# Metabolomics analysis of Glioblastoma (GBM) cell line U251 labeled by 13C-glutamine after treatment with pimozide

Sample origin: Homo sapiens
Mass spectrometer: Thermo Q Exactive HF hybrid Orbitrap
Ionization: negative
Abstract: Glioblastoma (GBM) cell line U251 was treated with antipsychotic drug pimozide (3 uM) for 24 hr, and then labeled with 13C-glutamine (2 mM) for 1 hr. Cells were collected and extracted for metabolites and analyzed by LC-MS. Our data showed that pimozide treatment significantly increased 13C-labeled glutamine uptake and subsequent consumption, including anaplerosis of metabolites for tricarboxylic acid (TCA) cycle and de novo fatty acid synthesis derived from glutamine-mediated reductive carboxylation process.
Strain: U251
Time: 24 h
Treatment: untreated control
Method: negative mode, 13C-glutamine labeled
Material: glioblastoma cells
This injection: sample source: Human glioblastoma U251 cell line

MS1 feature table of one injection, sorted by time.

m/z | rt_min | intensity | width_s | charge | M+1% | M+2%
135.040 | 1.49 | 3.4e5 | 1 | - | - | -
178.046 | 1.50 | 5.6e5 | 1 | - | - | -
194.997 | 1.50 | 3.8e5 | 2 | - | - | -
535.965 | 1.50 | 4.6e5 | 2 | - | - | -
601.923 | 1.50 | 2.9e5 | 2 | - | - | -
386.014 | 1.50 | 2.7e5 | 2 | - | - | -
232.994 | 1.50 | 2.7e5 | 1 | - | - | -
565.947 | 1.50 | 2.3e5 | 2 | - | - | -
237.008 | 1.50 | 2.1e5 | 2 | - | - | -
250.047 | 1.50 | 1.5e5 | 1 | - | - | -
192.089 | 1.51 | 1.1e6 | 2 | - | - | -
187.072 | 1.51 | 7.8e5 | 2 | 1 | 6 | -
331.126 | 1.51 | 2.1e5 | 1 | - | - | -
275.088 | 1.51 | 1.6e6 | 1 | 1 | 12 | -
249.992 | 1.51 | 6.0e5 | 2 | - | - | -
251.989 | 1.51 | 2.6e5 | 1 | - | - | -
297.070 | 1.51 | 2.4e5 | 1 | - | - | -
318.094 | 1.51 | 2.0e5 | 2 | - | - | -
285.122 | 1.51 | 1.9e5 | 1 | - | - | -
280.105 | 1.51 | 1.8e5 | 1 | - | - | -
260.020 | 1.51 | 2.8e5 | 1 | - | - | -
72.993 | 1.51 | 2.8e5 | 1 | - | - | -
250.928 | 1.52 | 2.7e5 | 2 | - | - | -
204.012 | 1.52 | 1.7e5 | 2 | - | - | -
118.014 | 1.52 | 1.4e6 | 2 | - | - | -
92.034 | 1.52 | 9.9e5 | 2 | - | - | -
71.014 | 1.52 | 8.8e5 | 2 | - | - | -
222.983 | 1.52 | 7.3e5 | 2 | - | - | -
74.024 | 1.52 | 6.5e5 | 2 | - | - | -
248.931 | 1.52 | 4.0e5 | 2 | - | - | -
309.005 | 1.52 | 2.7e5 | 1 | - | - | -
272.910 | 1.52 | 2.4e5 | 3 | - | - | -
75.000 | 1.52 | 2.2e5 | 2 | - | - | -
138.028 | 1.52 | 1.9e5 | 1 | - | - | -
666.006 | 1.52 | 1.9e5 | 1 | - | - | -
304.991 | 1.52 | 1.8e5 | 1 | - | - | -
212.955 | 1.53 | 1.6e6 | 2 | 1 | 6 | 29
201.001 | 1.53 | 1.5e6 | 2 | 1 | 5 | 10
196.983 | 1.53 | 1.2e6 | 2 | - | - | -
205.015 | 1.53 | 1.2e6 | 2 | - | - | -
